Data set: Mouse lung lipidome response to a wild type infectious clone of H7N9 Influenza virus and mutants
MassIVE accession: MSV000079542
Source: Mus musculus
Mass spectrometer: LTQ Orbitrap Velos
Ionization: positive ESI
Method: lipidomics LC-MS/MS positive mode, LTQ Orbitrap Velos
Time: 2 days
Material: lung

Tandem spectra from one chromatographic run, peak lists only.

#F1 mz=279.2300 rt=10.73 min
m/z (Th)	Height
123.0985	0.235
137.0646	0.236
148.9847	0.221
151.0890	0.213
195.1201	0.221
205.0070	1.000
209.1006	0.296
223.0941	0.251
243.1984	0.631
261.1900	0.904

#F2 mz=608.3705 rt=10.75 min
m/z (Th)	Height
266.2117	0.279
267.2927	0.423
423.3104	0.312
478.4409	0.351
548.3258	0.299
552.2850	0.551
563.4214	0.581
573.1976	0.340
590.5378	0.678
591.5046	1.000

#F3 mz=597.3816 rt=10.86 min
m/z (Th)	Height
355.1943	0.182
355.9677	0.233
499.3597	0.185
534.4507	0.198
541.4187	0.614
552.3743	0.306
578.4705	0.159
579.4675	1.000
580.4042	0.220
588.4921	0.396

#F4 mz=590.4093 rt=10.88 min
m/z (Th)	Height
491.4895	0.242
503.4787	0.267
530.6001	0.547
533.2742	0.265
534.3277	0.304
545.3286	0.776
546.9449	0.363
572.4352	1.000
573.4485	0.795
582.3147	0.595

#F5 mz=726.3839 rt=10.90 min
m/z (Th)	Height
364.3847	0.487
531.4377	0.265
532.5660	0.253
585.7383	0.233
628.6241	0.548
681.4224	0.339
685.3567	0.275
688.3551	0.367
690.3295	0.226
708.2900	1.000

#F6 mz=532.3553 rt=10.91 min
m/z (Th)	Height
319.1097	0.043
375.1724	1.000
431.2349	0.792
487.2974	0.265
532.3543	0.050

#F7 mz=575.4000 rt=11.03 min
m/z (Th)	Height
313.2570	0.261
319.2217	0.165
461.3796	0.200
470.2855	0.167
487.3249	0.365
488.3373	0.776
500.7140	0.178
515.2935	0.268
517.4574	0.181
557.4072	1.000

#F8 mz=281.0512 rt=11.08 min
m/z (Th)	Height
151.1222	0.056
155.1147	0.045
167.2163	0.057
203.0804	0.054
207.1254	0.049
221.1362	0.420
235.2302	0.113
245.2900	0.140
263.2194	1.000
264.1920	0.101

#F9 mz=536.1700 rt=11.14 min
m/z (Th)	Height
149.0451	0.463
167.0555	0.103
221.0843	0.121
223.0639	0.092
281.0517	0.786
299.0624	1.000
344.9770	0.122
359.0293	0.160
415.0374	0.593
503.1070	0.106

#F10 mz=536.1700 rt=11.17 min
m/z (Th)	Height
281.0074	0.212
434.3049	0.030
489.3253	0.037
490.2826	0.123
491.2745	0.065
503.0848	0.340
519.1052	1.000

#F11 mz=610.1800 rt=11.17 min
m/z (Th)	Height
149.0450	0.175
221.0845	0.295
239.0952	0.143
281.0512	0.157
285.0100	0.355
299.0621	0.170
355.0702	1.000
400.9853	0.124
415.0370	0.096
418.9949	0.063

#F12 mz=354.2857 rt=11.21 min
m/z (Th)	Height
103.0661	1.000
175.0699	0.648
309.2999	0.039
336.4132	0.084
337.2287	0.343

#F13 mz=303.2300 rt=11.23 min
m/z (Th)	Height
169.1816	0.068
189.1554	0.066
201.0767	0.107
219.2178	0.061
233.1535	0.122
243.2767	0.097
247.1339	0.070
257.1867	0.176
267.2010	0.364
285.2344	1.000

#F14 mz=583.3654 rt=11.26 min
m/z (Th)	Height
481.1592	0.343
482.1824	1.000
520.5057	0.091
525.2585	0.186
526.3740	0.047
527.2180	0.247
538.3271	0.055
565.4101	0.178
574.2001	0.041
575.1004	0.044

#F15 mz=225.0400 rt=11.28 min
m/z (Th)	Height
125.1284	0.063
137.0580	0.076
141.0734	0.063
153.1511	0.059
179.1246	0.306
183.0426	0.137
189.1183	0.178
197.1811	0.103
207.1119	1.000
208.9584	0.148

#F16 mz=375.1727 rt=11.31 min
m/z (Th)	Height
263.0473	0.502
319.1102	1.000
375.1730	0.525

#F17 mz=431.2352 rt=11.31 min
m/z (Th)	Height
98.9843	0.351
208.9532	0.074
210.9497	0.035
263.0458	0.112
319.1097	0.634
375.1725	1.000
395.2961	0.024

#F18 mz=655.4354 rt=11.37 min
m/z (Th)	Height
371.3345	0.389
470.5338	0.317
545.4552	0.604
557.5907	0.133
592.8535	0.129
597.4537	0.274
599.3021	1.000
610.6031	0.147
637.5209	0.399
638.3320	0.297

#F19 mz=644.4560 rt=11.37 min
m/z (Th)	Height
265.0086	0.071
283.0195	0.176
284.0218	0.038
463.2169	0.056
464.2248	0.172
485.1080	0.053
541.1695	0.224
600.2425	1.000
601.2444	0.206
627.1273	0.040

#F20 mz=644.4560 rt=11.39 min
m/z (Th)	Height
463.3148	0.167
464.3445	0.502
465.3175	0.108
581.5699	0.062
585.3379	0.080
599.4512	0.097
600.3043	1.000
601.3281	0.301
626.5342	0.171
627.4238	0.171

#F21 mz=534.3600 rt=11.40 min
m/z (Th)	Height
375.1740	0.034
376.1761	0.378
377.1789	0.512
431.2396	0.028
432.2385	0.424
433.2413	1.000
488.3019	0.115
489.3044	0.840
534.3613	0.333

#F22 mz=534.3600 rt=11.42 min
m/z (Th)	Height
432.2806	0.121
433.2596	0.196
487.4562	0.031
488.3582	0.323
489.3214	1.000
490.1092	0.059

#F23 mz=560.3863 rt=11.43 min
m/z (Th)	Height
195.0311	0.203
311.2153	0.147
430.3580	0.164
487.3090	0.696
497.3683	0.569
501.5433	0.175
515.3248	1.000
518.7225	0.235
542.3448	0.805
543.4017	0.469

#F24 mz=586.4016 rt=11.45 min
m/z (Th)	Height
361.2905	0.048
431.1982	0.175
435.3116	0.072
487.3383	1.000
505.3460	0.170
523.3420	0.135
526.3868	0.097
541.3524	0.211
545.1205	0.058
569.3188	0.759

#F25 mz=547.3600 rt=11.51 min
m/z (Th)	Height
361.4051	0.084
362.3718	0.170
487.3500	0.169
488.4859	0.093
489.4193	0.072
502.2612	1.000
515.3382	0.051
529.2443	0.423
530.3544	0.062
538.7955	0.091

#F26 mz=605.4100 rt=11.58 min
m/z (Th)	Height
265.2497	0.037
542.3356	0.033
545.4727	0.033
546.3902	0.177
547.3547	1.000
587.3052	0.031
588.4630	0.020

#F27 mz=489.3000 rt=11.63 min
m/z (Th)	Height
319.1105	0.023
320.1148	0.074
321.1154	0.076
354.6874	0.020
375.1732	0.067
376.1761	0.646
377.1787	1.000
432.2362	0.092
433.2423	0.318

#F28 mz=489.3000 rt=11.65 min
m/z (Th)	Height
376.2051	0.055
377.1693	0.102
431.3052	0.041
432.2580	0.268
433.2228	1.000
472.2963	0.023
489.2943	0.025

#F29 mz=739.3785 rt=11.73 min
m/z (Th)	Height
495.2755	0.450
545.5367	0.498
554.4853	0.806
556.0368	0.402
592.4894	0.355
641.6973	0.616
679.3622	0.521
711.2490	0.530
721.3619	1.000
722.4803	0.568

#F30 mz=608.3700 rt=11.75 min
m/z (Th)	Height
267.2500	0.237
268.2062	0.143
503.3011	0.183
545.2193	0.410
547.0287	0.158
548.3818	0.238
552.2647	0.187
572.3949	0.162
590.4562	1.000
591.4359	0.724

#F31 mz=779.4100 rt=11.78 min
m/z (Th)	Height
185.1087	0.160
187.0538	0.161
199.1581	0.039
256.2141	0.028
331.2106	1.000
332.2005	0.054
573.3131	0.042
594.5902	0.033
647.4563	0.051
761.3284	0.042

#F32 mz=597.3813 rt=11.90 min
m/z (Th)	Height
449.2271	0.292
534.2305	0.440
537.2254	0.225
541.1527	0.248
552.1252	0.335
552.8880	0.333
561.1887	0.209
579.4611	1.000
580.3741	0.234
582.8629	0.317

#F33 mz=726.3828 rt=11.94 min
m/z (Th)	Height
364.3710	0.509
580.2725	0.256
628.6381	1.000
645.5549	0.242
668.3820	0.285
681.3228	0.346
684.6577	0.282
690.3779	0.606
708.3978	0.702
709.1788	0.230

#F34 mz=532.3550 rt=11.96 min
m/z (Th)	Height
319.1103	0.044
375.1729	1.000
431.2355	0.774
487.2980	0.274
532.3563	0.041

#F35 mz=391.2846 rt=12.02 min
m/z (Th)	Height
113.0642	0.314
148.9869	0.964
167.0510	0.197
261.0090	0.184
279.1410	1.000
280.0912	0.026
328.2721	0.023
335.1666	0.064
373.4406	0.067

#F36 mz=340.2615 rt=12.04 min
m/z (Th)	Height
267.3092	0.291
278.0898	0.118
284.1627	0.166
295.1254	0.720
298.1967	0.170
304.3084	0.156
305.3369	0.145
322.2607	1.000
323.1616	0.525
325.0056	0.123

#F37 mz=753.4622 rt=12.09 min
m/z (Th)	Height
211.0961	0.104
267.1180	1.000
361.3709	0.034
487.3971	0.060
622.9235	0.026
655.8723	0.033
679.8462	0.025
690.6312	0.033
735.3060	0.078
736.5803	0.177

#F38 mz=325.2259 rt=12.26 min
m/z (Th)	Height
251.1982	0.093
265.1010	0.055
269.0122	0.103
279.2164	0.118
280.1745	0.259
283.1526	0.087
289.2947	0.074
297.1885	0.089
307.1327	1.000
308.1389	0.074

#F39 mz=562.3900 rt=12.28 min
m/z (Th)	Height
431.3269	0.130
475.2085	0.053
487.3272	1.000
488.3510	0.118
499.3692	0.129
502.1929	0.089
517.3136	0.248
531.2923	0.045
544.4304	0.155
545.2975	0.112

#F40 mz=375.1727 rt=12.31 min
m/z (Th)	Height
263.0473	0.507
319.1102	1.000
375.1731	0.515

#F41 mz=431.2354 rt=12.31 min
m/z (Th)	Height
98.9845	0.074
263.0471	0.107
319.1102	0.573
375.1728	1.000

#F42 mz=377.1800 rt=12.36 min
m/z (Th)	Height
263.0471	0.081
264.0505	0.282
265.0526	0.336
319.1099	0.049
320.1134	0.409
321.1159	1.000
377.1794	0.768

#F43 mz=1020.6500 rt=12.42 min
m/z (Th)	Height
531.3032	0.320
840.6083	0.369
873.7546	0.317
901.4215	0.432
933.4326	0.578
965.3196	1.000
984.5333	0.398
989.1372	0.545
999.7727	0.386
1002.5171	0.698

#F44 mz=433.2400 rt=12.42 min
m/z (Th)	Height
98.9844	1.000
208.9533	0.208
210.9504	0.282
212.9480	0.035
320.1122	0.089
320.9205	0.042
321.1159	0.106
376.1757	0.150
377.0901	0.038
377.1793	0.542

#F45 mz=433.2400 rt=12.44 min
m/z (Th)	Height
209.0244	0.024
275.1026	0.025
289.1997	0.033
320.9114	0.220
322.0318	0.026
322.8902	0.139
375.1897	0.039
376.2439	0.311
377.1744	1.000
415.1891	0.057

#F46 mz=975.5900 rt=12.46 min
m/z (Th)	Height
375.1835	0.739
376.1317	0.780
431.2280	0.685
432.3397	0.570
473.0442	0.183
487.2616	0.671
488.3160	0.973
489.3689	1.000
919.3269	0.198
957.2345	0.250

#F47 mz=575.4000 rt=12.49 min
m/z (Th)	Height
432.2307	0.096
471.1723	1.000
472.3074	0.099
487.3323	0.130
488.3003	0.712
530.4218	0.353
533.4786	0.155
539.3212	0.167
557.4057	0.233
558.4615	0.104

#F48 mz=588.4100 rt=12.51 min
m/z (Th)	Height
487.3080	0.506
488.3370	0.521
489.3243	0.425
525.3074	0.537
531.2744	0.714
543.2357	1.000
544.3047	0.408
547.2748	0.404
570.5347	0.613
571.3726	0.727

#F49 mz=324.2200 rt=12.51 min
m/z (Th)	Height
105.0339	1.000
139.9523	0.350
142.9154	0.406
160.0062	0.337
190.9756	0.312
191.1881	0.374
240.2047	0.456
266.1226	0.331
287.2400	0.346

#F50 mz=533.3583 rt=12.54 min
m/z (Th)	Height
250.0640	0.034
329.0297	0.028
375.1722	0.209
376.1758	0.765
377.1792	0.995
432.2388	0.506
433.2413	1.000
488.2984	0.086
489.3039	0.437
508.2116	0.029

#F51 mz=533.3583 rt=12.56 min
m/z (Th)	Height
432.2310	0.111
433.2233	0.179
487.3706	0.025
488.3445	0.313
489.2697	1.000
489.9476	0.037

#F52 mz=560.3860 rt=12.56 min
m/z (Th)	Height
321.2927	0.267
478.1374	0.227
479.3413	0.242
487.3462	0.977
497.4027	0.488
500.4753	0.231
515.4659	1.000
542.3507	0.772
543.3786	0.768
551.9705	0.186

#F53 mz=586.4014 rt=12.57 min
m/z (Th)	Height
431.2871	0.148
487.3192	1.000
505.4686	0.104
523.3811	0.090
526.2748	0.208
541.4587	0.066
544.6782	0.045
545.5394	0.073
568.3688	0.096
569.5116	0.304

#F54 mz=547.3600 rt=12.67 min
m/z (Th)	Height
362.2658	0.114
405.4151	0.074
442.2795	0.050
487.2719	0.178
488.3360	0.051
489.2955	0.047
502.1805	1.000
529.3008	0.332
530.4348	0.456
538.6918	0.041

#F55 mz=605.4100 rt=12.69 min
m/z (Th)	Height
265.3006	0.045
361.3272	0.058
545.4577	0.025
546.4133	0.171
547.3785	1.000
560.3669	0.037
587.4091	0.023

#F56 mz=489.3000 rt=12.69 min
m/z (Th)	Height
145.0711	0.026
319.1090	0.058
320.1131	0.221
321.1153	0.240
375.1669	0.098
376.1761	0.608
377.1790	1.000
400.9853	0.037
432.2376	0.036
433.2458	0.082

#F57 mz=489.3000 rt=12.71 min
m/z (Th)	Height
376.2119	0.070
377.1482	0.104
431.2080	0.036
432.2533	0.295
433.2441	1.000
433.8679	0.053
471.3576	0.024

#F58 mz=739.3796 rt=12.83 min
m/z (Th)	Height
472.1637	0.374
554.5241	0.297
641.5693	0.303
665.3295	0.419
679.3169	0.462
694.4893	0.711
703.4652	0.303
704.2334	0.369
721.6801	1.000
724.8175	0.305

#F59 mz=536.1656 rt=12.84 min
m/z (Th)	Height
149.0450	0.659
167.0555	0.162
221.0844	0.136
223.0636	0.098
281.0514	0.753
299.0621	1.000
341.0182	0.088
344.9766	0.341
359.0290	0.132
415.0370	0.167

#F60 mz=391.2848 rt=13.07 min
m/z (Th)	Height
71.0601	0.130
113.0655	0.329
148.9247	1.000
166.9934	0.264
261.0790	0.220
279.0991	0.962
279.9035	0.031
346.2620	0.041
373.2140	0.117
374.3710	0.032
